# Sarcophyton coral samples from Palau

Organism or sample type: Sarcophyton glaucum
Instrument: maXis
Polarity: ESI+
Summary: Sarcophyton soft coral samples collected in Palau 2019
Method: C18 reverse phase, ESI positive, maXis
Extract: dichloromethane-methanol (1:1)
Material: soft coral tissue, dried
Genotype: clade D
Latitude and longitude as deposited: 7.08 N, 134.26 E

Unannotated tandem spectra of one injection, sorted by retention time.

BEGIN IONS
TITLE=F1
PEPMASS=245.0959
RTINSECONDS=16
118.0915 8
137.0429 39
150.0525 25
151.0604 9
153.0392 6
155.0548 9
163.0625 7
184.0616 29
185.0682 10
186.0773 100
198.0583 8
209.0710 12
230.0716 31
245.0957 47
END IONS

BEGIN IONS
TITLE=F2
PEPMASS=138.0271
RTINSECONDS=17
64.9994 6
77.9973 16
79.0046 7
80.0136 3
92.0151 46
93.0225 19
94.0312 52
95.0338 5
96.0109 6
110.0287 14
125.0173 3
136.0108 3
138.0273 100
END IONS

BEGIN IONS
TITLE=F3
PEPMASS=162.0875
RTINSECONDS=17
60.9889 3
70.9741 2
81.9801 1
86.0248 5
93.0246 1
101.0275 11
102.0587 16
103.0071 4
103.0607 3
116.0762 7
117.0780 2
130.0584 2
160.0812 2
162.0875 100
END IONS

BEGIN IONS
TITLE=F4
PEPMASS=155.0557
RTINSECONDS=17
95.0263 19
109.0442 100
110.0519 59
111.0592 8
137.0431 12
155.0558 44
END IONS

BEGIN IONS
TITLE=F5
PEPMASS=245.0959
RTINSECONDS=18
137.0429 32
144.0544 11
150.0520 21
151.0593 11
155.0554 10
163.0618 8
183.0547 8
184.0613 24
186.0779 100
199.0501 8
199.0873 10
209.0736 10
230.0707 21
245.0965 39
END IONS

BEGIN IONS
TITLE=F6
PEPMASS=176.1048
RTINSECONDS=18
103.0222 12
114.0608 17
117.0253 11
128.0770 13
130.0347 17
131.0400 35
132.0465 17
143.0465 36
144.0532 100
145.0569 46
158.0553 22
159.0629 39
174.0882 48
176.1038 12
END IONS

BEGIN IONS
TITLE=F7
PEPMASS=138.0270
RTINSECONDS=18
64.9994 7
77.9971 18
79.0055 7
92.0149 53
93.0223 20
94.0307 58
95.0347 5
96.0111 10
110.0285 22
125.0184 6
138.0271 100
END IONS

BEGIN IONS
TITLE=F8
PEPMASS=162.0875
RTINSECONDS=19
91.0210 5
102.0574 8
103.0205 4
115.0239 15
116.0258 6
117.0382 28
127.0265 4
128.0240 4
143.0459 37
144.0536 100
145.0574 6
155.0359 11
162.0881 44
END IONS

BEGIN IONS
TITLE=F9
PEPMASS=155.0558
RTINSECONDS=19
95.0266 23
109.0441 100
110.0521 71
111.0577 8
128.0322 5
137.0426 11
155.0555 52
END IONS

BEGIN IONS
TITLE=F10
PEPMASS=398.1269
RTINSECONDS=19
146.0325 12
148.0244 6
162.0296 47
163.0355 6
164.0461 100
165.0488 14
172.0159 5
175.0164 6
176.0479 14
177.0556 10
190.0285 7
325.1070 16
381.0980 6
398.1270 6
END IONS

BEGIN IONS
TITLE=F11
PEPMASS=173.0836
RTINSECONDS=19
130.0361 10
143.0459 13
144.0536 100
145.0572 11
158.0581 9
END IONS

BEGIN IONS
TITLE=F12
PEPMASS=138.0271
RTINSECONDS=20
64.9997 5
77.9971 7
79.0055 9
80.0121 2
92.0150 38
93.0236 14
94.0311 44
95.0359 5
96.0114 5
110.0275 14
111.0306 2
136.0112 5
138.0266 100
END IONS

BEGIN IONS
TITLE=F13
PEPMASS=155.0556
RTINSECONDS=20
68.0099 7
95.0260 16
109.0440 100
110.0516 65
111.0579 8
137.0429 10
155.0556 45
END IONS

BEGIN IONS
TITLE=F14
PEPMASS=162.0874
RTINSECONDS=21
102.0580 19
103.0202 3
115.0227 4
116.0756 8
117.0247 3
117.0425 3
120.8468 3
128.0293 3
143.0449 14
144.0523 11
146.9480 3
155.0364 3
160.0721 5
162.0872 100
END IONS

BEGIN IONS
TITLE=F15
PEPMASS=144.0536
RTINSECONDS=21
77.0012 7
91.0199 9
102.0138 3
103.0212 11
105.0130 6
115.0229 28
116.0279 7
117.0288 8
117.0360 9
127.0250 4
128.0207 15
129.0256 4
142.0372 8
144.0533 100
END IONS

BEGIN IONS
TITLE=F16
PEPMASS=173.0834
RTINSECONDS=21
130.0363 4
143.0456 13
144.0536 100
145.0570 12
END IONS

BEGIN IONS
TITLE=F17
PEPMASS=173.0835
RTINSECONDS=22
115.0231 4
117.0385 5
130.0357 9
143.0457 16
144.0536 100
145.0564 10
158.0575 5
END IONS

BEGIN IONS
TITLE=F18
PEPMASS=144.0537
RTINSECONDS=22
62.9465 6
77.0005 10
91.0202 14
103.0218 14
115.0233 40
116.0296 8
117.0332 17
121.9880 5
127.0239 15
128.0209 16
129.0288 19
137.0007 4
142.0371 16
144.0536 100
END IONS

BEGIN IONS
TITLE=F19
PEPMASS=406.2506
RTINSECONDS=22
93.0358 13
95.0148 14
133.0719 20
143.0580 13
157.0748 11
161.0706 14
163.0521 12
164.0524 11
187.0878 13
197.1109 11
360.1691 21
388.2414 17
404.2330 52
406.2509 100
END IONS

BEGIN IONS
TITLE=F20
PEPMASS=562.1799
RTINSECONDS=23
162.0295 25
164.0457 61
176.0459 20
177.0549 25
178.0598 7
190.0297 8
325.1053 35
339.0869 7
352.0704 7
353.1024 22
354.1045 6
381.0981 100
382.1006 21
562.1826 7
END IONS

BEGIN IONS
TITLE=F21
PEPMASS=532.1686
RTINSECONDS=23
146.0327 7
162.0298 37
164.0457 100
165.0491 8
176.0472 21
177.0547 11
190.0280 10
325.1071 24
326.1106 6
352.0698 7
353.1027 13
381.0990 34
382.1028 6
532.1695 7
END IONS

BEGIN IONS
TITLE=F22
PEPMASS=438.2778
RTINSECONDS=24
95.0172 9
105.0368 7
119.0538 7
123.0135 8
125.0299 11
133.0720 8
153.0646 13
157.0754 7
173.0717 12
206.0981 9
373.1525 10
405.1777 7
436.2635 73
438.2803 100
END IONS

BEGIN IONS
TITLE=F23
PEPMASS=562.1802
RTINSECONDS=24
162.0293 26
164.0457 83
172.0176 9
175.0119 8
176.0482 26
177.0546 22
190.0273 10
325.1057 35
326.1101 12
339.0877 8
352.0685 12
353.1022 40
381.0985 100
382.1033 33
END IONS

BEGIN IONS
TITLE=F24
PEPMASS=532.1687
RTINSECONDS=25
146.0330 8
162.0304 35
164.0458 100
165.0488 10
176.0472 21
177.0548 10
190.0283 6
325.1069 20
341.1026 5
352.0714 5
353.1028 11
381.0988 28
382.1021 7
532.1699 5
END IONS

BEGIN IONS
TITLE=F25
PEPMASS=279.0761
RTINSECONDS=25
92.0150 32
95.0265 5
108.0124 62
122.0410 11
124.0571 100
125.0595 6
155.9856 53
186.0107 40
204.0231 64
213.0936 22
279.0757 19
END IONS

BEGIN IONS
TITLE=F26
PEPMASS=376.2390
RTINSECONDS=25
81.0340 39
105.0371 71
119.0551 73
131.0576 44
133.0373 41
133.0707 43
135.0882 39
145.0726 48
147.0538 82
157.0746 45
169.0761 42
175.0514 94
358.2293 51
376.2389 100
END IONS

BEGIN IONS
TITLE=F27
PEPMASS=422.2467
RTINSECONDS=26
121.0352 14
145.0751 19
153.0621 17
165.0681 14
169.0741 18
189.0682 21
201.1071 14
374.2232 39
376.2400 16
392.2694 21
405.1824 23
406.2515 18
420.2305 32
422.2484 100
END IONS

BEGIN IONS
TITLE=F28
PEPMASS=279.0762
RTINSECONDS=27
92.0148 29
95.0262 5
108.0124 61
122.0413 9
124.0572 100
125.0596 6
155.9856 42
186.0108 32
204.0230 46
213.0940 19
279.0755 11
END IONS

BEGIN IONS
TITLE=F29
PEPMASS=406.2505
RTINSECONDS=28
131.0581 32
133.0699 24
135.0530 20
145.0746 34
147.0536 24
157.0758 21
161.0721 25
169.0766 19
173.0721 26
183.0945 23
185.1108 20
389.1871 22
404.2322 32
406.2510 100
END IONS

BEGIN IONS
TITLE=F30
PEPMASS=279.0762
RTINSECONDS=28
92.0151 34
95.0265 8
108.0126 66
109.0151 5
110.0284 5
122.0415 8
124.0570 100
125.0606 4
155.9859 47
186.0102 28
204.0230 45
213.0929 24
279.0752 9
END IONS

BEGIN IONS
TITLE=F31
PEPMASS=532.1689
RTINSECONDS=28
146.0332 8
162.0300 30
164.0461 100
165.0491 9
176.0480 22
177.0536 10
190.0284 6
325.1061 20
341.1025 6
353.1035 7
381.0985 27
382.1044 6
532.1700 7
END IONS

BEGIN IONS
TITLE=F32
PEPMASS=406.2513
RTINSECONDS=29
105.0383 37
119.0565 37
131.0559 31
133.0729 31
143.0580 35
145.0737 49
147.0536 34
157.0759 39
161.0707 45
175.0504 37
189.0681 33
389.1847 33
404.2337 32
406.2502 100
END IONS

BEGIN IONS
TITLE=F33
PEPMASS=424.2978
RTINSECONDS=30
109.0332 4
123.0521 3
135.0864 4
145.0753 4
183.0919 3
189.1054 3
367.1782 4
390.2585 3
392.2726 6
405.1771 5
422.1857 4
422.2467 11
422.2769 8
424.2979 100
END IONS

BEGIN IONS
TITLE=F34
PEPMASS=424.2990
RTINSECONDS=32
105.0368 10
109.0336 9
123.0500 7
156.0748 8
161.0706 16
165.0711 8
175.0895 7
187.0903 12
242.1553 10
367.1812 10
376.2346 11
422.2473 26
422.2848 17
424.2989 100
END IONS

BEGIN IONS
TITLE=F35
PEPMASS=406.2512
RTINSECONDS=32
93.0349 45
105.0365 50
121.0349 73
135.0517 100
147.0544 59
149.0697 65
159.0560 75
159.0915 47
175.0489 57
189.0671 61
358.2255 70
387.1721 55
404.2359 69
406.2491 83
END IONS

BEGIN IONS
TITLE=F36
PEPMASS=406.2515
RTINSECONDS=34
121.0348 25
131.0550 25
133.0732 21
135.0515 24
149.0338 26
175.0499 28
183.0957 23
199.0893 23
388.2414 24
389.1819 27
390.2537 23
404.2365 22
404.2742 27
406.2504 100
END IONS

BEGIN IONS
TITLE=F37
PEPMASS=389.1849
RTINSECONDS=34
131.0565 19
133.0724 19
147.0558 19
157.0752 15
161.0338 16
162.0430 21
163.0506 15
164.0231 15
175.0514 17
332.2113 19
346.1908 100
360.2073 15
387.1682 17
389.1849 90
END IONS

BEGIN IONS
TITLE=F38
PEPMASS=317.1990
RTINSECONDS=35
93.0358 58
95.0523 50
105.0383 77
107.0532 84
119.0553 100
133.0725 69
143.0585 56
145.0743 97
147.0894 65
157.0757 80
159.0924 52
161.0708 84
171.0927 54
183.0939 52
END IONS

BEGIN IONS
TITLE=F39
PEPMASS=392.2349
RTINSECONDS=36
107.0540 19
119.0544 15
145.0741 14
147.0527 18
157.0752 15
161.0355 17
162.0429 20
163.0500 14
175.0503 21
332.2094 26
346.1909 100
347.1936 18
390.2549 27
392.2321 31
END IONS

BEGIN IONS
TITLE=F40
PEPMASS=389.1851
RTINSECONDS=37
119.0544 7
143.0591 7
147.0539 10
161.0701 9
162.0432 8
163.0492 7
175.0527 8
176.0553 8
187.0885 7
213.1072 7
346.1899 37
371.1711 9
387.1697 26
389.1844 100
END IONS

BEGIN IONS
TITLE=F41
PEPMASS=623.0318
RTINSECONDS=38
289.9289 6
331.9418 11
351.9495 8
393.9619 20
413.9692 12
415.9645 11
455.9815 16
457.9779 5
475.9880 19
477.9845 34
540.0038 91
541.0052 10
558.0143 27
623.0319 100
END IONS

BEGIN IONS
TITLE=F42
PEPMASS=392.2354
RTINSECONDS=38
95.0156 17
105.0371 18
119.0559 19
133.0724 16
135.0524 18
159.0913 20
161.0701 20
175.0511 20
177.0675 23
187.0869 17
346.1904 51
389.1861 16
390.1869 24
390.2549 100
END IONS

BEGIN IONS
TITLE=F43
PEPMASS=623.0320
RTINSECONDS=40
289.9296 5
331.9415 11
351.9483 8
393.9622 17
413.9693 14
415.9652 11
455.9825 18
457.9796 5
475.9883 20
477.9853 35
540.0034 84
541.0077 11
558.0142 28
623.0317 100
END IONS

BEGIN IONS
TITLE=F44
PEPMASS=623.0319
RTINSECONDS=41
289.9293 6
331.9428 11
351.9487 7
393.9617 22
413.9707 12
415.9656 13
455.9819 19
457.9760 5
475.9892 22
477.9843 34
540.0042 92
541.0070 12
558.0150 30
623.0317 100
END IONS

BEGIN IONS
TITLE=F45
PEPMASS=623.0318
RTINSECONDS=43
289.9262 5
331.9424 10
351.9507 7
393.9633 19
413.9703 14
415.9642 11
455.9819 15
457.9772 6
475.9879 21
477.9852 34
540.0033 90
541.0071 9
558.0143 30
623.0316 100
END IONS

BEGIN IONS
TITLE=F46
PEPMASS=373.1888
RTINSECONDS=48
123.0515 5
133.0728 5
142.0555 4
145.0738 6
163.0501 4
165.0927 4
173.0713 5
189.0684 5
213.1040 4
247.9141 4
355.1805 7
357.1680 4
371.1739 23
373.1888 100
END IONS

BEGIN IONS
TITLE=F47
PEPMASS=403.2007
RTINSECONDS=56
131.0551 3
143.0585 3
145.0742 2
187.0912 2
189.0669 9
245.0952 3
259.1137 15
260.1191 3
301.1307 3
357.1164 2
357.1558 4
373.1530 3
387.1754 6
403.2012 100
END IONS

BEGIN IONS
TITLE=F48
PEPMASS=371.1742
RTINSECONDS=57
119.0563 22
133.0725 25
137.0687 24
143.0582 16
145.0743 30
149.0697 28
159.0933 32
171.0928 16
173.0716 22
175.0898 19
177.0684 15
183.0961 15
356.2504 19
371.1732 100
END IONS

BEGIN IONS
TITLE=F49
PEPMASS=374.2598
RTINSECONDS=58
121.0712 5
133.0735 7
145.0750 10
155.0613 5
157.0737 5
159.0562 6
159.0906 6
163.0519 5
173.0736 6
191.0844 5
209.1129 6
311.1876 6
356.2469 9
374.2588 100
END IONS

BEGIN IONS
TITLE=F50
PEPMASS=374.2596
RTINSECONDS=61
105.0362 8
133.0731 11
143.0569 9
147.0525 14
149.0699 9
166.0621 8
173.0724 14
177.0677 12
185.0733 7
189.0652 9
191.0817 12
357.1564 8
372.1745 14
374.2605 100
END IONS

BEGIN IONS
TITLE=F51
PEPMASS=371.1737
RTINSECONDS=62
91.0185 9
107.0541 6
119.0538 7
125.0300 5
145.0764 5
147.0895 5
175.0871 7
177.0683 5
199.1264 4
207.0779 5
355.1755 7
369.1657 6
369.1887 8
371.1737 100
END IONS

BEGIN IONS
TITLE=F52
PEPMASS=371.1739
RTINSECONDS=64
100.9374 5
105.0366 4
107.0525 4
109.0334 6
119.0555 4
131.0569 3
133.0729 5
149.0695 5
169.0778 3
247.9143 5
315.1445 4
341.1670 3
369.1605 8
371.1729 100
END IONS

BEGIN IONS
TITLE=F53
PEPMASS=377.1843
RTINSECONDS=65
105.0365 13
117.0412 9
121.0374 12
121.0701 9
133.0725 12
143.0576 10
147.0527 10
159.0562 9
163.0491 10
197.1113 9
339.1800 13
359.1712 22
375.2026 46
377.1845 100
END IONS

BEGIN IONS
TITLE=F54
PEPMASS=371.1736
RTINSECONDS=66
93.0355 4
111.0490 2
123.0493 2
143.0538 2
145.0753 4
157.0773 2
171.0923 4
180.0748 2
229.9084 3
243.9145 3
315.1450 3
325.1708 2
355.1774 2
371.1737 100
END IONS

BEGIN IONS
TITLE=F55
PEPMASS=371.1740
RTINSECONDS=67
91.0214 4
97.0312 5
119.0564 6
131.0575 4
143.0583 5
153.0652 4
161.0698 4
165.0652 5
183.0909 4
195.0900 4
315.1430 3
369.1588 4
369.1882 6
371.1734 100
END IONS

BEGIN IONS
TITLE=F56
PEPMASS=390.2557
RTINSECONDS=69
119.0549 35
133.0717 29
189.1044 32
191.0875 26
317.1575 28
319.1389 44
327.1850 31
329.1606 36
343.1451 26
357.1550 37
371.1745 46
387.1732 24
388.1751 42
390.2540 100
END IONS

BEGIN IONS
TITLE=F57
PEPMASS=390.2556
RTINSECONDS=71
105.0379 29
121.0694 26
145.0719 31
177.0667 26
205.0643 37
219.0785 27
327.1817 28
329.1625 24
341.1582 23
357.1563 42
373.1869 32
387.1786 25
388.1735 43
390.2556 100
END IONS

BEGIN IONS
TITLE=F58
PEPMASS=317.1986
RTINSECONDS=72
105.0372 75
107.0532 69
119.0557 90
121.0706 65
131.0561 50
133.0727 95
137.0682 43
145.0739 100
147.0894 59
157.0749 51
159.0910 68
161.1092 46
169.0761 47
171.0928 50
END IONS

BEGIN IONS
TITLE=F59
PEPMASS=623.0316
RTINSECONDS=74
289.9290 7
331.9420 9
351.9494 7
393.9619 18
413.9671 10
415.9645 11
455.9815 15
457.9768 5
475.9880 18
477.9844 30
540.0042 79
541.0053 9
558.0140 24
623.0312 100
END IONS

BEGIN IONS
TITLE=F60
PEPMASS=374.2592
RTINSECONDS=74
93.0359 24
119.0555 32
133.0730 19
147.0525 19
163.0524 20
171.0926 21
173.1058 19
175.0517 22
175.0872 19
177.0672 40
183.0967 20
189.0655 19
372.1790 36
374.2592 100
END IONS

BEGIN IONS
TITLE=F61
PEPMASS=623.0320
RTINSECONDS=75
289.9281 5
331.9424 11
351.9487 8
353.9451 5
393.9629 21
413.9706 13
415.9648 12
455.9819 15
475.9893 19
477.9841 34
540.0034 81
541.0051 10
558.0151 26
623.0316 100
END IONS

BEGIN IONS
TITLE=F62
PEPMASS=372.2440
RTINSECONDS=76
93.0360 96
95.0484 55
135.0548 100
147.0564 73
157.0737 70
161.0715 54
163.0485 79
171.0915 65
189.0732 95
259.1108 73
297.9732 88
343.1716 58
355.1809 66
370.1956 62
END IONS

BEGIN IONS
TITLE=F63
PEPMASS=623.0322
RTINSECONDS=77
289.9300 6
331.9408 10
351.9492 7
393.9614 18
413.9697 13
415.9644 11
455.9824 17
457.9764 5
475.9884 18
477.9846 32
540.0034 86
541.0053 9
558.0161 26
623.0319 100
END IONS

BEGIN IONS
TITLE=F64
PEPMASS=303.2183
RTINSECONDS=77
93.0355 98
105.0372 96
107.0538 92
119.0550 71
121.0709 81
133.0728 100
135.0871 70
145.0733 88
147.0894 64
159.0920 85
163.0866 89
173.1090 80
175.0881 73
185.1110 76
END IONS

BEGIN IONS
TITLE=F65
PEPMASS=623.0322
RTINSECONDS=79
289.9282 7
331.9418 11
351.9503 7
393.9626 19
413.9695 14
415.9658 13
455.9824 18
457.9792 6
475.9897 22
477.9845 33
540.0037 91
541.0076 10
558.0141 30
623.0316 100
END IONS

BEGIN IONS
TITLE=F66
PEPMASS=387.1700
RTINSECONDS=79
187.0516 15
249.1297 20
329.1605 11
341.1231 33
341.1671 18
343.1382 9
355.1411 39
356.1478 9
357.1569 24
359.1757 12
370.1647 11
371.1710 15
385.1548 20
387.1688 100
END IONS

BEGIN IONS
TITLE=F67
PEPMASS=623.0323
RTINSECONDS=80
289.9290 6
331.9435 7
351.9489 7
393.9625 17
413.9702 12
415.9649 10
455.9821 16
457.9782 6
475.9886 18
477.9844 28
540.0037 79
541.0056 9
558.0140 26
623.0316 100
END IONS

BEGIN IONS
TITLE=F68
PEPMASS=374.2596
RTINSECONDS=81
105.0366 37
107.0537 32
121.0340 63
133.0728 36
145.0717 47
147.0904 35
155.0600 41
159.0884 34
163.0491 45
173.0727 36
175.0536 37
247.9157 47
372.1809 53
374.2611 100
END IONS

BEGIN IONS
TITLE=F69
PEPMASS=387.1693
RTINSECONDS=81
187.0513 11
219.0794 11
249.1291 19
287.1139 12
329.1566 13
341.1239 21
341.1661 28
343.1401 12
355.1470 16
357.1553 16
359.1743 11
371.1721 12
385.1559 24
387.1689 100
END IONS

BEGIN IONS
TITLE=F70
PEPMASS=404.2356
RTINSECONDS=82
133.0718 5
163.0497 5
177.0680 6
192.0782 13
193.0867 7
204.0821 5
205.0885 11
206.0948 4
215.0862 7
340.2162 7
358.2271 100
359.2302 19
360.2349 4
373.1498 5
END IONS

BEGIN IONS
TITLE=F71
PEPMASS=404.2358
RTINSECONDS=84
131.0573 5
145.0743 7
147.0531 6
147.0905 6
175.0496 6
177.0668 6
192.0803 8
205.0880 12
271.0790 11
340.2148 10
358.2266 100
359.2309 19
373.1517 5
387.1698 5
END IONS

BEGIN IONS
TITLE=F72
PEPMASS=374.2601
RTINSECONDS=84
93.0346 36
119.0536 32
157.0770 48
159.0912 35
161.0696 40
163.0858 42
175.0876 46
183.0938 64
189.1102 35
247.1116 100
248.1218 43
359.1696 55
372.1726 92
374.2613 81
END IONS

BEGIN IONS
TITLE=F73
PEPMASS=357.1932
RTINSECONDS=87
91.0227 5
119.0549 6
143.0580 5
145.0708 8
157.0759 5
159.0921 4
161.0722 4
169.0748 4
177.0639 5
191.0838 4
316.2132 5
355.1778 6
355.2131 6
357.1931 100
END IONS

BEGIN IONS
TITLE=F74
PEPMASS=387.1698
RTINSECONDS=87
131.0561 12
135.0517 10
163.0505 14
177.0668 24
259.1177 9
329.1611 9
341.1211 18
341.1632 14
355.1412 14
356.1432 10
359.1771 23
369.1556 9
371.1789 9
387.1687 100
END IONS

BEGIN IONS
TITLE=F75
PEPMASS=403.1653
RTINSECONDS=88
105.0378 15
133.0728 14
188.0223 13
189.0665 17
203.0815 14
233.0969 40
259.1138 100
271.0779 14
357.1226 15
358.2331 23
359.2350 14
373.1576 14
373.1901 30
401.1889 13
END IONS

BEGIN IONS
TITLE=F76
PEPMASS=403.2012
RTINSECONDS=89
189.0677 7
233.0967 2
259.1141 17
260.1157 2
273.1331 3
357.1223 4
358.2265 2
369.1588 2
373.1514 2
373.1921 2
387.1681 2
401.1843 2
401.2264 2
403.2010 100
END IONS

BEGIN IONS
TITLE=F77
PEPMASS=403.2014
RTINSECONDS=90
133.0723 3
189.0672 6
233.0974 6
259.1155 24
260.1191 3
271.0768 3
273.1313 3
357.1207 12
357.1573 3
373.1552 4
373.1842 3
387.1672 4
401.1832 4
403.2011 100
END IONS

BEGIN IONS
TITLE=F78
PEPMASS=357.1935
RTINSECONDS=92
81.0347 6
90.9416 4
91.0192 5
117.0407 5
131.0551 5
135.0491 4
151.0736 4
163.0495 4
173.1086 5
197.1137 7
300.1564 4
355.1776 16
355.2114 15
357.1938 100
END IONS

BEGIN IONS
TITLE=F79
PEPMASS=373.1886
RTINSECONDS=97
93.0329 4
105.0376 4
131.0573 4
133.0724 5
143.0583 4
145.0749 4
157.0746 4
161.0703 5
163.0519 4
173.0715 4
177.0693 6
355.1819 5
371.1743 26
373.1891 100
END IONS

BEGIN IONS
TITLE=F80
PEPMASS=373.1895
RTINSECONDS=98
91.0210 2
93.0356 2
107.0527 2
131.0555 2
145.0750 2
157.0753 2
159.0559 2
163.0490 2
171.0926 2
177.0668 3
185.1071 2
203.0835 2
371.1746 10
373.1896 100
END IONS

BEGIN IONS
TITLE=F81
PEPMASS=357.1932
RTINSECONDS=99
91.0208 5
105.0371 5
119.0577 4
143.0582 6
145.0750 5
159.0542 4
182.0860 5
197.1119 4
211.1262 4
233.0998 6
343.1763 7
355.1772 18
355.2166 10
357.1936 100
END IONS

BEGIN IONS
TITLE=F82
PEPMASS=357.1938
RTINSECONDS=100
95.0157 3
105.0366 4
119.0559 6
155.0377 4
155.0630 3
159.0888 4
161.0705 4
174.0822 3
193.0963 4
316.2119 4
343.1702 4
355.1804 14
355.2114 14
357.1928 100
END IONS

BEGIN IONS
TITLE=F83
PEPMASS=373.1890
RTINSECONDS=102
91.0208 1
100.9375 1
105.0378 1
121.0705 1
131.0577 1
161.0677 1
163.0839 1
197.1090 1
247.9165 1
315.1466 1
355.1756 2
355.9443 1
371.1718 10
373.1893 100
END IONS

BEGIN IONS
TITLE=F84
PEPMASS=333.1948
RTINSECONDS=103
105.0369 53
107.0533 53
119.0553 78
131.0567 50
133.0730 46
143.0577 47
145.0741 75
147.0535 60
147.0905 42
149.0697 56
157.0744 61
159.0549 42
161.0700 78
175.0889 100
END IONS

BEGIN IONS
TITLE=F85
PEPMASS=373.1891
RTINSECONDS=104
93.0348 2
119.0581 2
133.0728 3
145.0703 3
161.0717 4
175.0490 2
243.1184 2
247.9147 2
327.1806 2
329.1552 2
355.1844 3
357.1917 4
371.1736 29
373.1889 100
END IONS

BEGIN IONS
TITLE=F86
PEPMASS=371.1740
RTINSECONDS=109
119.0531 5
131.0565 6
133.0392 5
133.0726 6
145.0750 4
149.0721 4
171.0907 3
215.0188 3
229.9025 4
271.1164 5
343.1717 3
369.1589 14
369.1970 5
371.1736 100
END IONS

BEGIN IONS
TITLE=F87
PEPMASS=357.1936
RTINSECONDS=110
107.0534 5
133.0733 4
143.0567 5
145.0783 3
157.0707 3
159.0540 3
159.0896 4
161.0678 3
163.0513 3
171.0932 3
177.0685 3
355.1786 18
355.2191 6
357.1936 100
END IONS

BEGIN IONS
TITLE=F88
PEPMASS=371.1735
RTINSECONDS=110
107.0520 5
137.0668 5
145.0750 5
159.0942 4
161.0664 4
175.0932 5
247.9151 4
271.1217 4
327.1825 5
341.1630 6
343.1886 4
355.1766 5
369.1582 9
371.1729 100
END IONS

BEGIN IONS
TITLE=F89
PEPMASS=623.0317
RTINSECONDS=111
289.9289 7
331.9423 9
351.9487 8
393.9618 19
413.9695 11
415.9654 12
455.9822 14
457.9784 5
475.9886 18
477.9859 30
540.0035 84
541.0075 9
558.0151 30
623.0314 100
END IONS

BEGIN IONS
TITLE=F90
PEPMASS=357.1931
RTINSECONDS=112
105.0365 6
109.0310 4
121.0365 4
143.0585 5
145.0740 6
147.0537 6
157.0751 7
177.0647 14
189.1026 4
197.1128 8
341.1650 5
355.1767 23
355.2162 6
357.1916 100
END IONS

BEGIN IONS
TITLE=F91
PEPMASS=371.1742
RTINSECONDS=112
131.0530 3
134.0759 4
141.0420 4
153.0634 3
157.0757 5
163.0455 4
247.9164 3
325.1666 5
341.1674 4
343.1847 5
355.1799 3
369.1568 5
369.2008 8
371.1732 100
END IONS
